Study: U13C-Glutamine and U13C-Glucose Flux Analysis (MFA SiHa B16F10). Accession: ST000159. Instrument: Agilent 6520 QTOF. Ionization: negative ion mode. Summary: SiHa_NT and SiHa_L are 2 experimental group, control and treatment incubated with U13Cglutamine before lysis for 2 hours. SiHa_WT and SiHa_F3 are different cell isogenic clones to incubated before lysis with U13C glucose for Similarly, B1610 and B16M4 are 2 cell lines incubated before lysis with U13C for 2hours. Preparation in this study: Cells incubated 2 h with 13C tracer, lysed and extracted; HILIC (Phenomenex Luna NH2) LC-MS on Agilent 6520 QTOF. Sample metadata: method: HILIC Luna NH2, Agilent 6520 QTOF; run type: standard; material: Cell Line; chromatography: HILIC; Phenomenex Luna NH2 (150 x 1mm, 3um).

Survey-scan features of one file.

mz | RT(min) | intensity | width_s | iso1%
510.892 | 15.54 | 1.6e3 | 20 | -
886.629 | 15.54 | 1.5e3 | 13 | -
868.613 | 15.54 | 1.4e3 | 67 | -
196.992 | 15.54 | 1.4e3 | 58 | -
654.749 | 15.54 | 1.4e3 | 16 | 64
365.823 | 15.54 | 1.1e3 | 55 | -
314.902 | 15.56 | 2.6e3 | 131 | -
346.014 | 15.56 | 1.8e3 | 55 | -
355.029 | 15.56 | 1.1e3 | 13 | -
766.690 | 15.56 | 1.1e3 | 8 | -
809.649 | 15.57 | 2.8e3 | 27 | -
673.713 | 15.57 | 2.5e3 | 43 | -
751.678 | 15.57 | 2.0e3 | 19 | -
197.903 | 15.57 | 1.9e3 | 67 | -
562.738 | 15.57 | 1.3e3 | 61 | -
310.348 | 15.57 | 1.3e3 | 58 | -
347.014 | 15.57 | 1.2e3 | 25 | -
614.783 | 15.57 | 1.2e3 | 56 | -
709.185 | 15.57 | 1.1e3 | 31 | 58
364.889 | 15.57 | 1.1e3 | 41 | -
632.745 | 15.59 | 2.7e3 | 24 | -
244.889 | 15.59 | 1.1e3 | 20 | -
423.794 | 15.61 | 2.1e3 | 75 | -
339.886 | 15.61 | 2.1e3 | 13 | -
318.909 | 15.61 | 1.6e3 | 11 | -
886.621 | 15.61 | 1.4e3 | 10 | 82
236.923 | 15.61 | 1.4e3 | 40 | -
313.989 | 15.62 | 2.8e3 | 24 | -
623.204 | 15.62 | 2.0e3 | 28 | -
511.812 | 15.62 | 1.8e3 | 28 | -
613.786 | 15.62 | 1.5e3 | 108 | -
401.826 | 15.62 | 1.4e3 | 37 | -
137.937 | 15.62 | 1.1e3 | 94 | -
982.999 | 15.64 | 2.0e3 | 111 | -
257.955 | 15.64 | 1.8e3 | 7 | -
317.925 | 15.64 | 1.7e3 | 8 | -
811.652 | 15.64 | 1.5e3 | 25 | -
708.776 | 15.64 | 1.4e3 | 93 | 53
207.070 | 15.64 | 1.4e3 | 64 | -
866.012 | 15.64 | 1.4e3 | 18 | -
452.930 | 15.64 | 1.4e3 | 52 | -
235.923 | 15.66 | 2.9e3 | 169 | -
392.963 | 15.66 | 2.5e3 | 60 | 26
155.947 | 15.66 | 2.3e3 | 265 | -
457.832 | 15.66 | 1.9e3 | 60 | -
593.782 | 15.66 | 1.4e3 | 124 | -
640.710 | 15.66 | 1.4e3 | 16 | -
193.907 | 15.66 | 1.4e3 | 33 | -
324.863 | 15.66 | 1.2e3 | 43 | -
330.013 | 15.66 | 1.1e3 | 26 | -
216.913 | 15.67 | 1.8e3 | 59 | -
458.832 | 15.67 | 1.7e3 | 80 | -
870.623 | 15.67 | 1.3e3 | 9 | -
423.994 | 15.67 | 1.1e3 | 30 | -
533.813 | 15.69 | 2.9e3 | 88 | -
810.649 | 15.69 | 2.9e3 | 95 | -
278.929 | 15.69 | 2.2e3 | 119 | -
331.999 | 15.69 | 1.5e3 | 13 | -
389.982 | 15.69 | 1.3e3 | 48 | -
285.047 | 15.69 | 1.3e3 | 29 | -
407.990 | 15.69 | 1.1e3 | 134 | -
283.974 | 15.71 | 1.5e3 | 26 | -
343.938 | 15.71 | 1.3e3 | 24 | -
732.714 | 15.71 | 1.1e3 | 84 | -
929.586 | 15.71 | 1.1e3 | 30 | -
571.242 | 15.72 | 1.8e3 | 66 | -
502.769 | 15.72 | 1.5e3 | 60 | -
699.682 | 15.72 | 1.4e3 | 108 | -
379.317 | 15.72 | 1.4e3 | 18 | -
242.104 | 15.72 | 1.2e3 | 162 | -
692.720 | 15.72 | 1.1e3 | 14 | -
689.717 | 15.74 | 3.0e3 | 130 | -
346.018 | 15.74 | 2.0e3 | 19 | -
510.885 | 15.74 | 1.6e3 | 14 | -
495.797 | 15.74 | 1.2e3 | 7 | -
409.301 | 15.74 | 1.2e3 | 7 | -
811.645 | 15.76 | 1.5e3 | 9 | -
766.684 | 15.76 | 1.1e3 | 19 | -
632.201 | 15.76 | 1.1e3 | 33 | -
340.876 | 15.77 | 2.8e3 | 10 | -
516.802 | 15.77 | 1.4e3 | 38 | -
528.910 | 15.77 | 1.2e3 | 45 | -
809.644 | 15.79 | 2.7e3 | 7 | -
482.959 | 15.79 | 2.2e3 | 305 | -
452.931 | 15.79 | 1.4e3 | 9 | -
310.348 | 15.79 | 1.4e3 | 10 | -
709.181 | 15.79 | 1.2e3 | 10 | -
673.715 | 15.81 | 2.0e3 | 14 | -
561.738 | 15.81 | 1.7e3 | 38 | -
888.622 | 15.81 | 1.1e3 | 9 | 74
215.914 | 15.82 | 2.6e3 | 81 | -
340.331 | 15.82 | 1.3e3 | 32 | -
768.710 | 15.82 | 1.3e3 | 23 | -
614.779 | 15.82 | 1.2e3 | 7 | -
451.935 | 15.84 | 2.1e3 | 239 | -
257.951 | 15.84 | 1.6e3 | 6 | -
458.830 | 15.84 | 1.5e3 | 33 | -
286.914 | 15.84 | 1.4e3 | 57 | -
654.741 | 15.84 | 1.3e3 | 27 | -
743.145 | 15.84 | 1.2e3 | 133 | -
477.824 | 15.87 | 2.6e3 | 32 | -
887.636 | 15.87 | 1.2e3 | 5 | -
631.210 | 15.87 | 1.1e3 | 7 | -
623.210 | 15.89 | 2.0e3 | 15 | -
766.694 | 15.89 | 1.2e3 | 5 | -
409.826 | 15.89 | 1.1e3 | 5 | -
561.743 | 15.91 | 2.1e3 | 8 | -
997.031 | 15.91 | 2.1e3 | 5 | -
448.845 | 15.91 | 2.0e3 | 29 | -
751.689 | 15.91 | 1.9e3 | 9 | -
810.657 | 15.92 | 2.9e3 | 5 | -
689.721 | 15.92 | 2.8e3 | 8 | -
501.776 | 15.92 | 2.8e3 | 8 | -
510.894 | 15.92 | 1.6e3 | 8 | -
983.014 | 15.92 | 1.4e3 | 6 | -
379.322 | 15.92 | 1.3e3 | 34 | 60
545.227 | 15.96 | 2.7e3 | 202 | -
613.785 | 15.96 | 1.4e3 | 47 | -
236.925 | 15.96 | 1.3e3 | 9 | -
285.050 | 15.96 | 1.2e3 | 20 | -
340.879 | 15.99 | 2.9e3 | 18 | -
471.292 | 15.99 | 1.3e3 | 51 | -
355.024 | 15.99 | 1.1e3 | 8 | -
198.902 | 16.01 | 1.7e3 | 64 | -
692.723 | 16.01 | 1.3e3 | 6 | 54
280.366 | 16.01 | 1.2e3 | 32 | -
323.865 | 16.02 | 1.7e3 | 5 | -
691.727 | 16.02 | 1.6e3 | 55 | -
400.847 | 16.02 | 1.2e3 | 27 | -
612.780 | 16.04 | 3.0e3 | 8 | -
510.886 | 16.04 | 1.6e3 | 5 | -
612.785 | 16.06 | 3.0e3 | 220 | -
314.985 | 16.06 | 1.9e3 | 104 | -
511.815 | 16.06 | 1.5e3 | 15 | -
442.800 | 16.06 | 1.3e3 | 9 | -
193.911 | 16.06 | 1.2e3 | 30 | -
477.823 | 16.07 | 2.4e3 | 175 | -
417.842 | 16.07 | 1.6e3 | 12 | -
346.018 | 16.07 | 1.6e3 | 5 | -
997.022 | 16.09 | 2.2e3 | 14 | -
454.872 | 16.09 | 2.1e3 | 118 | -
683.175 | 16.09 | 1.7e3 | 129 | -
505.815 | 16.09 | 1.6e3 | 65 | -
409.301 | 16.09 | 1.2e3 | 11 | -
339.886 | 16.11 | 1.7e3 | 44 | -
506.814 | 16.11 | 1.5e3 | 38 | -
409.307 | 16.11 | 1.3e3 | 37 | -
389.983 | 16.11 | 1.2e3 | 17 | -
631.216 | 16.11 | 1.1e3 | 17 | -
313.988 | 16.12 | 2.9e3 | 74 | -
339.882 | 16.12 | 1.7e3 | 9 | -
709.190 | 16.12 | 1.2e3 | 30 | -
546.231 | 16.12 | 1.1e3 | 41 | -
457.836 | 16.14 | 2.2e3 | 57 | -
1040.042 | 16.14 | 1.9e3 | 178 | 40
561.737 | 16.16 | 1.9e3 | 31 | -
448.843 | 16.16 | 1.5e3 | 26 | -
257.952 | 16.16 | 1.5e3 | 8 | -
285.045 | 16.16 | 1.3e3 | 11 | -
239.916 | 16.16 | 1.1e3 | 30 | -
752.680 | 16.17 | 1.8e3 | 50 | -
999.927 | 16.17 | 1.7e3 | 153 | -
812.648 | 16.17 | 1.3e3 | 35 | -
318.910 | 16.17 | 1.3e3 | 8 | -
257.071 | 16.19 | 2.5e3 | 142 | -
323.867 | 16.19 | 1.9e3 | 136 | -
216.914 | 16.19 | 1.8e3 | 59 | -
674.724 | 16.19 | 1.4e3 | 122 | -
382.837 | 16.21 | 1.2e3 | 16 | -
595.778 | 16.22 | 2.2e3 | 129 | -
408.992 | 16.22 | 1.4e3 | 31 | -
632.205 | 16.22 | 1.1e3 | 116 | -
614.787 | 16.24 | 1.4e3 | 10 | -
640.716 | 16.24 | 1.4e3 | 41 | -
236.922 | 16.24 | 1.3e3 | 18 | -
928.584 | 16.24 | 1.2e3 | 33 | 77
811.648 | 16.26 | 1.7e3 | 30 | -
216.911 | 16.26 | 1.6e3 | 11 | -
346.015 | 16.29 | 2.0e3 | 20 | -
639.711 | 16.29 | 2.0e3 | 17 | -
887.624 | 16.29 | 1.3e3 | 80 | -
533.815 | 16.31 | 2.7e3 | 54 | -
277.879 | 16.31 | 1.8e3 | 36 | -
983.002 | 16.31 | 1.7e3 | 63 | -
347.013 | 16.31 | 1.4e3 | 39 | -
501.770 | 16.32 | 3.1e3 | 231 | 52
392.962 | 16.32 | 2.0e3 | 7 | 34
631.210 | 16.32 | 1.2e3 | 16 | -
324.866 | 16.32 | 1.1e3 | 24 | -
193.056 | 16.34 | 1.4e3 | 22 | -
355.027 | 16.34 | 1.3e3 | 6 | -
417.844 | 16.36 | 2.0e3 | 18 | -
691.720 | 16.36 | 1.8e3 | 17 | -
271.087 | 16.36 | 1.7e3 | 14 | -
310.348 | 16.36 | 1.4e3 | 42 | -
458.831 | 16.37 | 1.5e3 | 14 | -
968.014 | 16.39 | 2.7e3 | 82 | -
318.904 | 16.39 | 1.7e3 | 12 | -
537.808 | 16.39 | 1.5e3 | 12 | -
236.921 | 16.39 | 1.2e3 | 5 | -
